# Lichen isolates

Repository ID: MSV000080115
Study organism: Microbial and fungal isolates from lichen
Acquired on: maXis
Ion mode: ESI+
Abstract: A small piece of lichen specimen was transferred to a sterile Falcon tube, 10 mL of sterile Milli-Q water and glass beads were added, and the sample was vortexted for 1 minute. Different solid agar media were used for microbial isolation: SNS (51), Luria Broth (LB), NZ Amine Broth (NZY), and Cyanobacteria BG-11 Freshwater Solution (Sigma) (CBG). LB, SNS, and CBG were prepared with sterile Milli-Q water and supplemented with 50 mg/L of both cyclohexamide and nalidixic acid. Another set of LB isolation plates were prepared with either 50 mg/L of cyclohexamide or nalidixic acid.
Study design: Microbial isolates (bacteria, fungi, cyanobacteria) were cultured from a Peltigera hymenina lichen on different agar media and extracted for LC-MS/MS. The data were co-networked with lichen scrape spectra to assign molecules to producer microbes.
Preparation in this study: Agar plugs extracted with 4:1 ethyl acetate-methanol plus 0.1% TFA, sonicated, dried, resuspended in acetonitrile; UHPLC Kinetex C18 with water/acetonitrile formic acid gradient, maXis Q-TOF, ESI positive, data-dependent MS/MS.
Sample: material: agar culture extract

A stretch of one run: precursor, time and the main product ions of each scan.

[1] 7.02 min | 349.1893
add_peak(110.077, 51);
add_peak(115.086, 37);
add_peak(120.084, 58);
add_peak(127.052, 38);
add_peak(129.101, 100);
add_peak(188.024, 37);
add_peak(201.120, 61);
add_peak(205.113, 41);
add_peak(218.913, 51);
add_peak(237.128, 35);
add_peak(238.927, 46);
add_peak(242.887, 35);
add_peak(249.121, 39);
add_peak(261.790, 39);
add_peak(293.157, 39);
add_peak(293.198, 38);
add_peak(317.131, 50);
add_peak(326.873, 35);
add_peak(332.188, 43);
add_peak(333.147, 42);
add_peak(338.138, 61);
add_peak(345.172, 41);
add_peak(346.175, 50);
add_peak(346.664, 43);
add_peak(347.181, 46);
add_peak(347.212, 35)

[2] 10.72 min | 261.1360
add_peak(106.920, 78);
add_peak(122.008, 86);
add_peak(127.050, 86);
add_peak(135.943, 71);
add_peak(142.984, 84);
add_peak(143.997, 88);
add_peak(158.027, 100);
add_peak(171.991, 73);
add_peak(174.903, 73);
add_peak(187.956, 94);
add_peak(218.998, 84);
add_peak(222.122, 98)

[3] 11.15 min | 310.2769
add_peak(126.103, 58);
add_peak(133.929, 59);
add_peak(145.909, 84);
add_peak(167.083, 61);
add_peak(200.224, 59);
add_peak(229.145, 70);
add_peak(250.134, 72);
add_peak(269.154, 62);
add_peak(275.027, 68);
add_peak(286.913, 55);
add_peak(291.819, 78);
add_peak(294.142, 96);
add_peak(307.668, 100);
add_peak(308.269, 72);
add_peak(308.293, 81)

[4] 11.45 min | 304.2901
add_peak(69.909, 9);
add_peak(87.915, 10);
add_peak(88.078, 9);
add_peak(99.884, 10);
add_peak(122.082, 15);
add_peak(124.075, 12);
add_peak(174.929, 10);
add_peak(181.004, 12);
add_peak(182.891, 8);
add_peak(184.962, 10);
add_peak(189.926, 11);
add_peak(191.025, 9);
add_peak(206.874, 10);
add_peak(231.114, 9);
add_peak(232.010, 11);
add_peak(236.133, 14);
add_peak(240.079, 9);
add_peak(243.822, 11);
add_peak(256.262, 100);
add_peak(257.265, 28);
add_peak(258.283, 9);
add_peak(261.092, 10);
add_peak(276.876, 9);
add_peak(278.910, 10);
add_peak(280.714, 11);
add_peak(286.278, 13);
add_peak(301.258, 9)

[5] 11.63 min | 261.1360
add_peak(113.060, 67);
add_peak(132.897, 65);
add_peak(144.002, 61);
add_peak(167.866, 62);
add_peak(177.142, 67);
add_peak(195.972, 56);
add_peak(199.921, 56);
add_peak(203.109, 91);
add_peak(207.886, 56);
add_peak(216.008, 100);
add_peak(220.175, 68);
add_peak(226.101, 53);
add_peak(226.879, 58);
add_peak(231.959, 58);
add_peak(245.893, 55);
add_peak(251.903, 64);
add_peak(259.115, 65)

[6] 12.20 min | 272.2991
add_peak(104.115, 49);
add_peak(108.961, 31);
add_peak(111.016, 36);
add_peak(114.078, 38);
add_peak(128.948, 61);
add_peak(129.987, 37);
add_peak(147.046, 36);
add_peak(183.869, 31);
add_peak(194.934, 33);
add_peak(198.134, 31);
add_peak(206.917, 32);
add_peak(239.746, 47);
add_peak(254.147, 30);
add_peak(258.897, 47);
add_peak(262.045, 30);
add_peak(270.308, 100)

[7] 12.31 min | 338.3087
add_peak(158.975, 48);
add_peak(177.805, 36);
add_peak(240.172, 100);
add_peak(249.188, 43);
add_peak(273.219, 41);
add_peak(276.191, 42);
add_peak(278.990, 40);
add_peak(320.910, 45);
add_peak(322.238, 45);
add_peak(331.122, 33);
add_peak(336.074, 56)

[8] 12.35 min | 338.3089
add_peak(97.075, 47);
add_peak(122.057, 45);
add_peak(170.974, 39);
add_peak(179.020, 56);
add_peak(239.161, 100);
add_peak(246.027, 38);
add_peak(267.319, 53);
add_peak(269.864, 39);
add_peak(297.089, 45);
add_peak(297.885, 45);
add_peak(333.277, 41);
add_peak(335.924, 39);
add_peak(336.201, 41)

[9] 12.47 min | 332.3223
add_peak(118.086, 23);
add_peak(119.986, 19);
add_peak(122.081, 24);
add_peak(125.148, 26);
add_peak(150.877, 22);
add_peak(151.962, 30);
add_peak(172.832, 23);
add_peak(202.082, 20);
add_peak(221.118, 19);
add_peak(226.259, 20);
add_peak(231.204, 23);
add_peak(238.872, 19);
add_peak(239.020, 24);
add_peak(269.243, 21);
add_peak(272.121, 21);
add_peak(274.141, 21);
add_peak(284.293, 100);
add_peak(285.298, 46);
add_peak(285.876, 28);
add_peak(287.052, 20);
add_peak(290.861, 19);
add_peak(291.796, 22);
add_peak(293.106, 19);
add_peak(296.280, 23);
add_peak(308.790, 20);
add_peak(308.874, 33);
add_peak(312.206, 20);
add_peak(313.724, 27);
add_peak(320.789, 20);
add_peak(321.962, 19);
add_peak(329.947, 24)

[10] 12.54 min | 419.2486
add_peak(67.948, 67);
add_peak(130.081, 89);
add_peak(156.878, 70);
add_peak(199.099, 87);
add_peak(240.134, 65);
add_peak(306.911, 100);
add_peak(315.333, 78);
add_peak(342.198, 65);
add_peak(375.113, 65);
add_peak(378.989, 87);
add_peak(379.160, 69);
add_peak(402.058, 70);
add_peak(404.220, 83)

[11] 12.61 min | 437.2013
add_peak(145.050, 100);
add_peak(180.113, 66);
add_peak(184.885, 79);
add_peak(225.281, 91);
add_peak(264.301, 87);
add_peak(273.225, 74);
add_peak(297.257, 72);
add_peak(337.019, 94);
add_peak(379.043, 72);
add_peak(403.284, 94);
add_peak(417.427, 77);
add_peak(421.357, 72)

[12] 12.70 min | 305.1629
add_peak(107.076, 100);
add_peak(141.072, 91);
add_peak(199.762, 70);
add_peak(201.941, 91);
add_peak(234.173, 89);
add_peak(235.130, 89);
add_peak(242.279, 81);
add_peak(263.729, 74);
add_peak(263.932, 83);
add_peak(281.910, 49);
add_peak(286.927, 87)

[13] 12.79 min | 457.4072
add_peak(97.065, 40);
add_peak(111.115, 40);
add_peak(116.074, 74);
add_peak(117.076, 36);
add_peak(122.105, 37);
add_peak(135.129, 60);
add_peak(145.103, 44);
add_peak(158.085, 100);
add_peak(159.914, 55);
add_peak(263.826, 41);
add_peak(282.277, 44);
add_peak(310.267, 39);
add_peak(317.985, 45);
add_peak(333.026, 47);
add_peak(334.303, 36);
add_peak(343.344, 55);
add_peak(354.897, 41);
add_peak(380.319, 36);
add_peak(381.326, 59);
add_peak(383.318, 47);
add_peak(390.045, 42);
add_peak(398.331, 82);
add_peak(420.144, 56);
add_peak(439.127, 62);
add_peak(454.178, 37);
add_peak(454.550, 37)

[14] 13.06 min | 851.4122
add_peak(251.783, 2);
add_peak(255.927, 2);
add_peak(261.146, 2);
add_peak(283.016, 2);
add_peak(327.204, 2);
add_peak(330.905, 2);
add_peak(332.714, 2);
add_peak(352.823, 2);
add_peak(360.737, 2);
add_peak(366.041, 2);
add_peak(381.800, 2);
add_peak(388.867, 2);
add_peak(394.377, 2);
add_peak(405.859, 2);
add_peak(429.707, 2);
add_peak(429.971, 2);
add_peak(435.910, 2);
add_peak(436.920, 2);
add_peak(437.111, 2);
add_peak(437.192, 100);
add_peak(437.911, 2);
add_peak(437.948, 2);
add_peak(438.196, 29);
add_peak(438.340, 2);
add_peak(438.385, 2);
add_peak(439.200, 10);
add_peak(439.870, 2);
add_peak(440.196, 2);
add_peak(440.440, 2);
add_peak(440.991, 2);
add_peak(500.290, 2);
add_peak(554.723, 2);
add_peak(615.720, 3);
add_peak(683.982, 2);
add_peak(752.787, 2);
add_peak(755.651, 2)

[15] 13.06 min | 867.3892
add_peak(135.991, 2);
add_peak(244.266, 2);
add_peak(265.769, 3);
add_peak(357.015, 2);
add_peak(380.692, 2);
add_peak(393.717, 2);
add_peak(405.149, 2);
add_peak(416.468, 2);
add_peak(419.703, 3);
add_peak(437.199, 3);
add_peak(438.194, 2);
add_peak(441.061, 2);
add_peak(445.481, 2);
add_peak(453.165, 100);
add_peak(453.242, 3);
add_peak(453.338, 2);
add_peak(453.520, 3);
add_peak(454.171, 23);
add_peak(455.165, 13);
add_peak(456.167, 7);
add_peak(456.789, 2);
add_peak(463.008, 2);
add_peak(512.765, 3);
add_peak(531.437, 2);
add_peak(656.673, 2);
add_peak(829.881, 2)

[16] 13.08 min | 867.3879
add_peak(156.889, 2);
add_peak(183.093, 2);
add_peak(226.954, 2);
add_peak(227.206, 2);
add_peak(233.985, 2);
add_peak(235.161, 2);
add_peak(247.851, 2);
add_peak(250.040, 2);
add_peak(253.973, 2);
add_peak(257.314, 2);
add_peak(269.312, 2);
add_peak(272.193, 2);
add_peak(282.729, 2);
add_peak(357.757, 2);
add_peak(373.158, 2);
add_peak(382.466, 2);
add_peak(386.364, 2);
add_peak(388.267, 2);
add_peak(406.092, 2);
add_peak(427.043, 2);
add_peak(433.748, 2);
add_peak(436.521, 2);
add_peak(437.194, 3);
add_peak(438.190, 2);
add_peak(444.970, 2);
add_peak(452.356, 2);
add_peak(452.771, 2);
add_peak(453.167, 100);
add_peak(454.171, 26);
add_peak(455.171, 14);
add_peak(455.660, 1);
add_peak(456.176, 6);
add_peak(457.056, 1);
add_peak(457.174, 2);
add_peak(582.995, 2);
add_peak(844.822, 2)

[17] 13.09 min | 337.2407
add_peak(105.069, 33);
add_peak(122.064, 36);
add_peak(172.051, 39);
add_peak(182.082, 32);
add_peak(199.971, 32);
add_peak(239.157, 100);
add_peak(240.184, 35);
add_peak(253.941, 49);
add_peak(279.871, 35);
add_peak(335.217, 32)

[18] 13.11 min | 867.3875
add_peak(226.950, 3);
add_peak(250.988, 3);
add_peak(265.958, 3);
add_peak(286.041, 5);
add_peak(287.022, 3);
add_peak(288.031, 4);
add_peak(306.887, 3);
add_peak(329.972, 3);
add_peak(338.831, 3);
add_peak(347.172, 4);
add_peak(402.490, 4);
add_peak(433.935, 3);
add_peak(436.721, 3);
add_peak(437.199, 5);
add_peak(438.211, 3);
add_peak(450.238, 4);
add_peak(452.436, 3);
add_peak(453.166, 100);
add_peak(453.389, 3);
add_peak(454.172, 34);
add_peak(454.279, 2);
add_peak(455.176, 12);
add_peak(456.179, 4);
add_peak(456.883, 3);
add_peak(457.799, 3);
add_peak(502.069, 3);
add_peak(639.538, 3);
add_peak(646.711, 3);
add_peak(861.500, 3)

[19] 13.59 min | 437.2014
add_peak(111.113, 73);
add_peak(154.084, 96);
add_peak(162.900, 75);
add_peak(177.097, 82);
add_peak(228.783, 71);
add_peak(236.916, 100);
add_peak(252.876, 71);
add_peak(253.047, 76);
add_peak(254.157, 80);
add_peak(257.173, 84);
add_peak(265.253, 76);
add_peak(267.163, 69);
add_peak(274.800, 84);
add_peak(283.284, 64);
add_peak(304.128, 96);
add_peak(310.166, 64);
add_peak(312.916, 69);
add_peak(315.230, 67);
add_peak(330.948, 84);
add_peak(357.348, 82);
add_peak(367.844, 76);
add_peak(375.850, 69);
add_peak(380.300, 62);
add_peak(388.698, 78);
add_peak(392.833, 85);
add_peak(394.357, 73);
add_peak(395.833, 73);
add_peak(398.939, 84);
add_peak(409.471, 80);
add_peak(416.228, 64);
add_peak(419.385, 65);
add_peak(421.353, 64);
add_peak(423.143, 87);
add_peak(434.311, 67);
add_peak(434.379, 65);
add_peak(435.187, 64)

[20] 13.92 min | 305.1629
add_peak(74.910, 48);
add_peak(97.128, 49);
add_peak(115.995, 44);
add_peak(168.031, 44);
add_peak(175.915, 44);
add_peak(212.787, 40);
add_peak(213.075, 42);
add_peak(218.898, 46);
add_peak(226.900, 48);
add_peak(235.901, 34);
add_peak(241.160, 46);
add_peak(255.912, 56);
add_peak(259.939, 37);
add_peak(271.101, 35);
add_peak(283.700, 40);
add_peak(289.160, 39);
add_peak(291.881, 41);
add_peak(302.911, 34);
add_peak(303.135, 100);
add_peak(303.196, 40)

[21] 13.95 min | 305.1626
add_peak(67.982, 10);
add_peak(142.901, 13);
add_peak(179.857, 16);
add_peak(180.889, 11);
add_peak(185.067, 14);
add_peak(195.029, 16);
add_peak(229.199, 18);
add_peak(232.999, 14);
add_peak(261.041, 13);
add_peak(266.331, 12);
add_peak(278.242, 12);
add_peak(281.926, 18);
add_peak(286.132, 11);
add_peak(303.137, 100);
add_peak(303.187, 7)

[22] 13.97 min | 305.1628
add_peak(137.068, 47);
add_peak(190.868, 35);
add_peak(216.057, 58);
add_peak(263.897, 52);
add_peak(278.179, 35);
add_peak(285.957, 42);
add_peak(296.047, 49);
add_peak(303.142, 100)

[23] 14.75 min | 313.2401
add_peak(109.106, 75);
add_peak(135.896, 66);
add_peak(145.868, 75);
add_peak(170.993, 85);
add_peak(173.073, 75);
add_peak(173.936, 80);
add_peak(189.000, 81);
add_peak(191.950, 64);
add_peak(219.140, 59);
add_peak(249.980, 68);
add_peak(251.205, 100);
add_peak(271.161, 63);
add_peak(281.144, 66);
add_peak(310.310, 64);
add_peak(310.692, 85);
add_peak(311.195, 73)

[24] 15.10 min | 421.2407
add_peak(149.020, 6);
add_peak(156.114, 9);
add_peak(171.991, 6);
add_peak(207.961, 6);
add_peak(226.957, 8);
add_peak(235.076, 6);
add_peak(305.759, 6);
add_peak(321.154, 8);
add_peak(322.141, 7);
add_peak(359.215, 10);
add_peak(359.280, 5);
add_peak(392.893, 7);
add_peak(401.078, 7);
add_peak(404.741, 6);
add_peak(410.782, 6);
add_peak(418.286, 6);
add_peak(419.187, 11);
add_peak(419.229, 8);
add_peak(419.276, 6);
add_peak(421.234, 100)

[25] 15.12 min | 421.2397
add_peak(146.981, 42);
add_peak(167.031, 51);
add_peak(248.864, 36);
add_peak(297.106, 32);
add_peak(303.958, 38);
add_peak(321.147, 27);
add_peak(322.144, 99);
add_peak(386.383, 52);
add_peak(404.873, 49);
add_peak(419.179, 100);
add_peak(419.243, 41)

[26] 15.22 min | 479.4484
add_peak(115.054, 19);
add_peak(125.104, 16);
add_peak(137.061, 19);
add_peak(210.174, 16);
add_peak(225.141, 38);
add_peak(301.137, 21);
add_peak(321.327, 50);
add_peak(322.334, 33);
add_peak(327.212, 16);
add_peak(359.253, 16);
add_peak(363.161, 18);
add_peak(364.771, 16);
add_peak(385.387, 18);
add_peak(390.837, 16);
add_peak(391.309, 22);
add_peak(411.101, 16);
add_peak(413.274, 21);
add_peak(419.362, 16);
add_peak(421.362, 22);
add_peak(422.375, 12);
add_peak(423.367, 33);
add_peak(428.220, 28);
add_peak(438.099, 16);
add_peak(454.424, 22);
add_peak(459.167, 16);
add_peak(459.290, 16);
add_peak(460.400, 16);
add_peak(461.429, 100);
add_peak(462.426, 43);
add_peak(462.546, 22);
add_peak(463.435, 13);
add_peak(476.215, 17);
add_peak(477.232, 15);
add_peak(477.319, 15);
add_peak(477.439, 12)

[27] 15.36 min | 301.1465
add_peak(109.879, 4);
add_peak(123.082, 5);
add_peak(128.955, 4);
add_peak(144.007, 4);
add_peak(149.018, 4);
add_peak(164.812, 3);
add_peak(184.889, 8);
add_peak(188.949, 4);
add_peak(189.009, 5);
add_peak(221.907, 3);
add_peak(225.054, 4);
add_peak(232.062, 4);
add_peak(240.172, 3);
add_peak(244.999, 5);
add_peak(259.878, 4);
add_peak(265.186, 4);
add_peak(274.135, 3);
add_peak(275.068, 4);
add_peak(276.264, 3);
add_peak(283.171, 5);
add_peak(284.180, 3);
add_peak(284.825, 3);
add_peak(291.270, 4);
add_peak(301.142, 100)

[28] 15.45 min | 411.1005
add_peak(173.071, 62);
add_peak(181.119, 73);
add_peak(186.146, 100);
add_peak(205.138, 58);
add_peak(209.018, 55);
add_peak(211.020, 67);
add_peak(249.212, 56);
add_peak(272.262, 64);
add_peak(272.867, 80);
add_peak(275.890, 59);
add_peak(282.213, 61);
add_peak(301.140, 58);
add_peak(313.382, 58);
add_peak(344.274, 70);
add_peak(344.858, 66);
add_peak(357.065, 62);
add_peak(357.177, 98);
add_peak(363.195, 56);
add_peak(371.161, 72);
add_peak(373.166, 92);
add_peak(374.763, 62);
add_peak(405.330, 72);
add_peak(408.224, 73);
add_peak(408.658, 81)

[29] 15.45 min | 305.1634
add_peak(82.889, 28);
add_peak(120.978, 33);
add_peak(148.071, 33);
add_peak(149.023, 100);
add_peak(150.027, 25);
add_peak(168.976, 29);
add_peak(236.084, 23);
add_peak(271.891, 35);
add_peak(279.858, 26);
add_peak(288.991, 22);
add_peak(296.846, 29);
add_peak(300.802, 28);
add_peak(303.159, 25)

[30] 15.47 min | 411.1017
add_peak(212.059, 100);
add_peak(237.106, 56);
add_peak(237.296, 54);
add_peak(249.162, 57);
add_peak(255.068, 60);
add_peak(269.801, 76);
add_peak(270.079, 57);
add_peak(311.187, 66);
add_peak(317.287, 53);
add_peak(355.269, 57);
add_peak(371.172, 66);
add_peak(384.180, 69);
add_peak(398.165, 59);
add_peak(408.787, 65);
add_peak(409.181, 56)
